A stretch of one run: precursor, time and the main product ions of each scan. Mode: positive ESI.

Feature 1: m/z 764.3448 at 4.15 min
MZ: [679.2576, 617.2587, 681.3022, 762.3326, 578.8301, 661.2479, 682.2582, 762.2935, 523.1975, 295.1298, 681.2511, 240.1160, 353.1226, 368.0941, 425.9074, 745.3001, 408.1230, 619.7064, 288.9170, 253.1093, 266.1198, 414.1785]
relInt: [100.00, 55.20, 48.48, 46.01, 44.80, 42.33, 41.72, 41.12, 39.28, 34.97, 34.97, 34.36, 34.36, 33.75, 33.75, 32.52, 31.91, 31.91, 31.28, 30.68, 30.68, 30.68]

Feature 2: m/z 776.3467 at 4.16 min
MZ: [212.0878, 620.2552, 732.2798, 424.2824, 340.1648, 68.9512, 476.1532, 174.8684, 754.1201, 297.1368, 466.1567, 733.2785, 129.0697, 652.2633, 395.1404, 694.8618, 715.2998, 212.1081, 334.0186, 681.2570, 364.0937, 704.2899]
relInt: [100.00, 90.90, 86.33, 84.84, 83.30, 81.81, 81.81, 80.27, 80.27, 78.78, 78.78, 77.24, 74.21, 74.21, 72.71, 72.71, 71.18, 69.68, 69.68, 69.68, 68.14, 68.14]

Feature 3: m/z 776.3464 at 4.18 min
MZ: [758.3035, 620.2406, 732.2833, 774.2759, 460.1505, 734.2805, 661.2458, 621.2357, 446.0805, 760.3060, 249.0760, 182.1355, 460.0685, 720.2922, 733.3061, 679.2576, 434.1249, 609.2724, 681.2814, 723.2713, 759.3055, 212.0880]
relInt: [100.00, 98.51, 90.31, 79.84, 69.38, 64.18, 55.94, 51.49, 48.48, 48.48, 47.74, 46.99, 46.99, 46.99, 44.77, 44.02, 42.54, 41.80, 41.02, 41.02, 41.02, 40.28]

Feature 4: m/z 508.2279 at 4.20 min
MZ: [289.1700, 459.9966, 399.1346, 483.6884, 433.2238, 503.6569, 178.0782, 506.1658, 224.0845, 233.0934, 499.6850, 343.1263, 393.1689, 335.1255, 378.1763, 289.1293, 317.9857, 348.0843, 362.1179, 430.0992, 438.1792, 173.0991]
relInt: [100.00, 89.17, 81.07, 74.35, 72.96, 71.63, 70.29, 70.29, 66.24, 63.52, 63.52, 62.19, 62.19, 60.80, 60.80, 59.47, 59.47, 59.47, 59.47, 59.47, 59.47, 58.13]

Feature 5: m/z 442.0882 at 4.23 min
MZ: [440.1245, 357.1977, 159.0392, 440.0259, 198.0697, 94.0639, 264.9780, 173.1278, 284.1757, 200.0522, 297.0852, 313.2051, 417.7442, 440.2082, 239.0992, 425.1354, 167.0875, 364.0821, 389.1967, 439.3442, 344.2329, 166.0421]
relInt: [100.00, 92.04, 83.19, 72.57, 69.03, 62.83, 60.18, 57.52, 53.10, 52.21, 51.33, 51.33, 51.33, 51.33, 50.44, 50.44, 48.67, 48.67, 48.67, 48.67, 45.13, 44.25]

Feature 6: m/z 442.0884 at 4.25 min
MZ: [440.1284, 361.2285, 373.2229, 390.0652, 408.0661, 357.2003, 362.1311, 337.1469, 391.2178, 409.0726, 419.0228, 407.0713, 248.0322, 118.0635, 365.1046, 139.1118, 249.0771, 156.0640, 376.0235, 384.1055, 351.0686, 357.0455]
relInt: [100.00, 85.16, 85.16, 68.28, 66.31, 65.35, 63.37, 61.40, 58.41, 58.41, 56.43, 55.45, 54.46, 53.47, 53.47, 51.47, 51.47, 50.48, 50.48, 50.48, 49.49, 49.49]

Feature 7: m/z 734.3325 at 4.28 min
MZ: [704.2948, 732.2652, 712.3169, 705.2971, 706.2955, 637.2467, 687.2886, 400.0440, 432.1655, 408.0991, 321.1393, 432.1986, 622.2261, 222.0809, 174.0536, 313.1455, 582.0621, 731.3743, 182.0495, 507.3934, 674.5724, 695.1401]
relInt: [100.00, 38.36, 33.11, 28.53, 26.24, 22.96, 22.30, 20.66, 20.34, 19.35, 19.02, 19.02, 18.37, 18.03, 17.72, 17.72, 17.72, 17.72, 17.38, 17.38, 17.38, 17.38]

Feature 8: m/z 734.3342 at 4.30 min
MZ: [637.2481, 690.2725, 692.2733, 639.2524, 732.2628, 436.1454, 691.2784, 638.2606, 437.1434, 717.3216, 716.3040, 706.3003, 408.1031, 249.0824, 591.2414, 551.2138, 731.7849, 696.2716, 277.1154, 549.2060, 700.3256, 715.3126]
relInt: [100.00, 75.18, 59.51, 49.39, 46.62, 44.48, 40.81, 32.21, 27.92, 26.69, 25.46, 24.54, 23.93, 23.31, 22.40, 21.47, 20.87, 20.55, 19.94, 19.94, 19.94, 19.94]

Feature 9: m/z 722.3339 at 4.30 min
MZ: [637.2511, 638.2535, 639.2488, 640.2416, 650.2511, 594.2306, 577.2439, 538.1873, 575.2398, 661.2916, 619.2333, 537.1992, 680.2886, 576.2486, 346.1006, 384.6558, 408.1077, 406.0832, 698.1397, 147.0773, 347.2197, 179.1102]
relInt: [100.00, 69.04, 47.89, 30.92, 17.90, 17.21, 16.04, 15.57, 15.57, 15.35, 14.65, 13.48, 13.26, 13.02, 12.79, 12.79, 12.79, 11.86, 11.39, 11.16, 11.16, 10.93]

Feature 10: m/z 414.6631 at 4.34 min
MZ: [376.1383, 413.1234, 412.1254, 371.1378, 334.1192, 385.1357, 377.1377, 227.1035, 300.1169, 332.3256, 313.0678, 370.6663, 293.0835, 400.0613, 252.1239, 344.1850, 186.1242, 292.1591, 176.1023, 246.1175, 367.1379, 377.6537]
relInt: [100.00, 57.52, 43.95, 38.82, 37.35, 32.96, 31.86, 27.47, 26.37, 26.37, 24.17, 24.17, 22.71, 22.34, 21.24, 21.24, 20.51, 20.51, 20.14, 20.14, 20.14, 20.14]

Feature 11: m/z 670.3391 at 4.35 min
MZ: [638.2823, 640.2812, 639.2866, 641.2861, 280.1083, 116.0699, 166.0483, 322.1189, 244.1369, 174.1137, 202.1067, 668.2610, 667.2554, 258.1541, 286.1372, 294.1353, 594.2488, 282.1041, 642.2825, 613.2690, 652.3084, 437.1812]
relInt: [100.00, 26.29, 19.40, 9.18, 6.03, 5.76, 5.22, 5.22, 4.78, 4.73, 4.73, 4.73, 4.46, 4.07, 3.96, 3.75, 3.69, 3.64, 3.48, 3.26, 3.20, 3.10]

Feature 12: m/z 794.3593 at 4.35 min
MZ: [692.2841, 693.2883, 651.2573, 695.2864, 550.1291, 406.0975, 412.1350, 408.1076, 694.3046, 410.1084, 623.1943, 734.3013, 622.1859, 427.1648, 369.0852, 435.4812, 394.1397, 413.2220, 177.1655, 465.3315, 563.6602, 398.0663]
relInt: [100.00, 97.34, 67.05, 54.61, 44.33, 41.10, 40.54, 38.40, 36.23, 32.97, 31.91, 30.82, 29.74, 29.21, 28.65, 28.65, 28.12, 28.12, 27.57, 27.57, 27.57, 27.04]

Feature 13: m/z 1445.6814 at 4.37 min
MZ: [734.2984, 736.2989, 735.3050, 737.3051, 723.3020, 722.3022, 1055.2150, 734.0163, 826.8503, 694.3209, 439.0520, 731.2523, 442.8552, 642.1917, 741.6227, 750.2668, 732.3295, 375.1397, 760.3135, 727.2701, 734.1437, 958.2273]
relInt: [100.00, 59.33, 31.79, 16.59, 6.84, 6.40, 5.10, 4.77, 4.77, 4.66, 4.45, 4.45, 4.34, 4.34, 4.34, 4.34, 4.23, 4.12, 4.01, 3.80, 3.80, 3.80]

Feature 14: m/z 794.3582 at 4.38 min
MZ: [692.2947, 694.2897, 651.2656, 693.2949, 321.1436, 695.2924, 648.2761, 652.2524, 734.2951, 408.1110, 736.2953, 470.1353, 723.2557, 724.2980, 622.1809, 650.2604, 752.2975, 408.0704, 155.0758, 344.1294, 506.5772, 595.2801]
relInt: [100.00, 45.85, 37.81, 28.96, 22.25, 21.18, 20.37, 20.37, 19.04, 18.50, 18.50, 16.89, 16.89, 16.08, 15.82, 15.82, 15.82, 14.48, 13.94, 13.94, 13.94, 13.67]

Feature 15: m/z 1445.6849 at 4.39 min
MZ: [734.3019, 736.2953, 735.3065, 737.3024, 739.3171, 735.8240, 732.2508, 738.2975, 1143.3579, 622.7120, 724.3105, 748.2957, 730.2220, 438.8478, 406.2432, 158.9663, 732.7175, 741.2435, 1298.2183, 735.4029, 1390.2314, 733.2372]
relInt: [100.00, 36.57, 31.45, 22.81, 6.93, 5.83, 5.43, 5.22, 4.62, 4.52, 4.42, 4.22, 4.12, 4.02, 3.82, 3.72, 3.62, 3.62, 3.62, 3.52, 3.52, 3.32]

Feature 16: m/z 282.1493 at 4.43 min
MZ: [246.1612, 248.1576, 210.1798, 114.0873, 280.1873, 247.1642, 109.1012, 240.1345, 264.2562, 133.0340, 232.0461, 107.0508, 133.1006, 162.9727, 165.1304, 177.1710, 123.1141, 197.0404, 233.1206, 234.0667, 207.1317, 210.9936]
relInt: [100.00, 39.12, 18.70, 17.54, 14.07, 13.87, 12.72, 11.37, 11.37, 10.41, 10.02, 9.83, 9.64, 9.64, 9.64, 9.64, 9.44, 9.25, 9.25, 9.25, 9.06, 9.06]

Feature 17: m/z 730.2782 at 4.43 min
MZ: [694.2734, 696.2704, 408.1079, 249.0840, 695.2782, 436.1435, 403.0535, 637.2458, 676.2661, 690.2771, 402.0638, 404.0490, 452.1759, 698.2587, 249.1273, 716.2841, 267.0719, 673.7712, 396.8871, 649.2844, 406.0911, 656.7441]
relInt: [100.00, 49.30, 39.23, 34.74, 29.14, 26.33, 22.41, 22.41, 21.29, 20.45, 20.18, 20.18, 19.61, 18.48, 18.22, 16.81, 16.25, 16.25, 15.97, 15.97, 15.69, 15.69]

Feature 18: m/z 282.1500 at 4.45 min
MZ: [246.1606, 248.1583, 247.1655, 162.9739, 253.0538, 184.1178, 117.0471, 137.1330, 166.1705, 213.0107, 156.0765, 131.0604, 150.1026, 211.1065, 245.2279, 161.1042, 266.2921, 166.0807, 210.0985, 139.1400, 197.1551, 211.7519]
relInt: [100.00, 39.34, 20.45, 14.79, 6.61, 6.40, 6.29, 6.29, 6.08, 6.08, 5.77, 5.45, 5.45, 5.45, 5.45, 5.35, 5.35, 5.24, 5.24, 5.14, 5.14, 5.14]

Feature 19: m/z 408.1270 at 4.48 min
MZ: [372.1350, 373.1337, 328.1165, 355.1326, 326.0954, 329.1174, 380.1065, 129.0653, 350.1559, 374.1324, 141.0435, 330.1197, 294.0950, 217.2758, 252.8957, 327.1611, 399.1031, 97.0649, 259.2430, 198.0645, 365.0572, 379.1215]
relInt: [100.00, 83.02, 76.51, 58.20, 49.68, 49.04, 41.83, 39.88, 39.22, 39.22, 38.58, 38.58, 37.91, 37.27, 37.27, 37.27, 36.60, 35.29, 35.29, 34.65, 33.98, 33.98]

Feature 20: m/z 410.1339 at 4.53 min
MZ: [408.1076, 334.1244, 222.1670, 334.2990, 233.1147, 271.1364, 221.0145, 382.1423, 131.0832, 173.9956, 229.0816, 230.1181, 381.1197, 101.0622, 234.8927, 262.8993, 287.0786, 313.2211, 211.1065, 348.1327, 151.0747, 352.2881]
relInt: [100.00, 25.19, 24.79, 22.76, 21.95, 21.14, 20.32, 20.32, 19.50, 19.50, 19.50, 19.50, 19.50, 19.10, 19.10, 19.10, 19.10, 19.10, 18.70, 18.70, 18.29, 18.29]

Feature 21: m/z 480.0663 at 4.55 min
MZ: [478.0465, 444.0679, 214.9144, 359.2208, 193.0872, 382.1341, 360.2119, 442.0694, 181.0759, 107.9649, 428.2130, 441.1483, 477.7831, 271.1793, 109.1012, 328.0077, 370.9423, 368.0538, 369.6593, 278.8961, 342.2049, 471.2755]
relInt: [100.00, 15.91, 15.19, 14.71, 11.60, 10.65, 9.09, 8.97, 7.65, 7.53, 7.42, 7.06, 7.06, 6.82, 6.46, 6.46, 6.46, 6.34, 6.34, 6.10, 5.98, 5.86]

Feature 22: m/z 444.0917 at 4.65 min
MZ: [442.0732, 410.1154, 376.1672, 401.2287, 316.1286, 109.1033, 353.0726, 295.8757, 311.1131, 380.1177, 377.1628, 417.7445, 221.1535, 236.0378, 305.1078, 439.2652, 319.2076, 324.0691, 183.0390, 351.0452, 289.0616, 432.1405]
relInt: [100.00, 15.15, 10.38, 6.24, 5.97, 5.79, 5.42, 5.33, 5.23, 5.14, 4.96, 4.96, 4.87, 4.87, 4.87, 4.87, 4.78, 4.78, 4.68, 4.59, 4.50, 4.50]

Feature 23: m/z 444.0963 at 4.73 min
MZ: [442.0688, 408.1093, 410.1099, 406.0971, 372.1352, 441.0581, 374.1502]
relInt: [100.00, 18.14, 9.74, 5.63, 3.62, 3.23, 3.07]

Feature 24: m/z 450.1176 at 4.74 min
MZ: [448.0945, 447.0908, 412.1226, 411.1211, 375.1600, 115.0083, 159.0393, 192.0989, 140.9181, 429.1050, 175.0370, 127.1145, 197.0684, 374.1446, 372.0473, 375.2289, 430.3304, 227.0197, 360.1625, 367.1345, 396.1263, 434.0874]
relInt: [100.00, 27.29, 12.24, 9.94, 7.95, 6.27, 6.27, 6.17, 6.07, 5.65, 5.44, 5.13, 4.92, 4.92, 4.81, 4.81, 4.71, 4.60, 4.60, 4.60, 4.50, 4.50]

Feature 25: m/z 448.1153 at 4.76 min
MZ: [446.0865, 445.0732, 410.1170, 374.1522, 412.1250, 411.1296, 160.0754, 408.0954, 251.1108, 227.1641, 239.0536, 363.8021, 373.2082, 291.9354, 272.8934, 377.1597, 383.2719, 415.0973, 96.0831, 241.0766, 401.0944, 446.2809]
relInt: [100.00, 14.79, 14.32, 9.27, 7.02, 6.54, 4.50, 4.50, 4.29, 4.02, 4.02, 3.88, 3.88, 3.82, 3.75, 3.75, 3.75, 3.75, 3.61, 3.61, 3.61, 3.61]

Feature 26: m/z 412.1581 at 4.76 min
MZ: [376.1569, 410.1098, 230.0468, 234.0763, 232.0571, 101.0003, 351.1924, 410.1650, 378.1188, 281.1181, 296.9350, 265.1277, 340.1215, 336.2382, 133.0596, 140.9562, 162.9665, 297.3330, 131.0856, 212.0158, 332.1277, 380.2194]
relInt: [100.00, 95.41, 90.83, 61.47, 59.63, 51.38, 51.38, 51.38, 48.62, 47.71, 46.79, 43.12, 43.12, 42.20, 41.28, 41.28, 40.37, 40.37, 39.45, 39.45, 39.45, 38.53]

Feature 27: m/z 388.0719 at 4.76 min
MZ: [157.0399, 358.1345, 198.0640, 356.1158, 261.0891, 197.0974, 300.0942, 259.0880, 360.1334, 298.0713, 260.0897, 271.0998, 299.0999, 141.0484, 156.0572, 359.1255, 156.0891, 206.0766, 141.0687, 162.0911, 207.0964, 317.8087]
relInt: [100.00, 50.68, 38.65, 33.79, 29.13, 25.05, 23.89, 21.36, 20.58, 16.50, 15.34, 15.34, 14.95, 13.01, 12.82, 12.43, 10.68, 10.49, 10.10, 10.10, 10.10, 10.10]

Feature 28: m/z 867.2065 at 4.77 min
MZ: [444.0714, 446.0903, 448.0962, 442.0611, 445.0735, 447.0930, 449.1033, 440.0577, 408.1063, 450.0992, 443.0652, 412.1226, 410.1120, 372.1306, 374.1439, 441.0569, 451.0937, 409.1143, 411.1234, 414.1167, 406.0987, 452.0881]
relInt: [100.00, 99.71, 68.26, 61.57, 38.87, 21.78, 21.44, 19.59, 19.25, 15.43, 12.43, 11.70, 11.44, 11.27, 8.70, 6.86, 5.79, 5.14, 4.89, 4.20, 3.94, 3.90]

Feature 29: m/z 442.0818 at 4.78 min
MZ: [440.0568, 408.1077, 380.0796]
relInt: [100.00, 6.85, 3.84]

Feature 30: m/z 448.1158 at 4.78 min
MZ: [446.0870, 445.0751, 410.1129, 411.1112, 372.1297, 412.1122, 408.1127, 413.1122, 374.1450, 209.1015, 337.9186, 331.1266, 283.0365, 347.0789, 157.0368, 169.1056, 180.0945, 376.1602, 429.0434]
relInt: [100.00, 22.17, 17.57, 6.67, 6.37, 6.31, 5.78, 5.72, 5.01, 3.42, 3.30, 3.18, 3.07, 3.07, 3.01, 3.01, 3.01, 3.01, 3.01]

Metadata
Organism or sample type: Cyanobacteria
Instrument: maXis
Preparation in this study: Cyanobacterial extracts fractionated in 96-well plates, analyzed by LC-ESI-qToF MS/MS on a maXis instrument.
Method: LC-ESI-qToF MS/MS, maXis
Title: Cyanobacteria
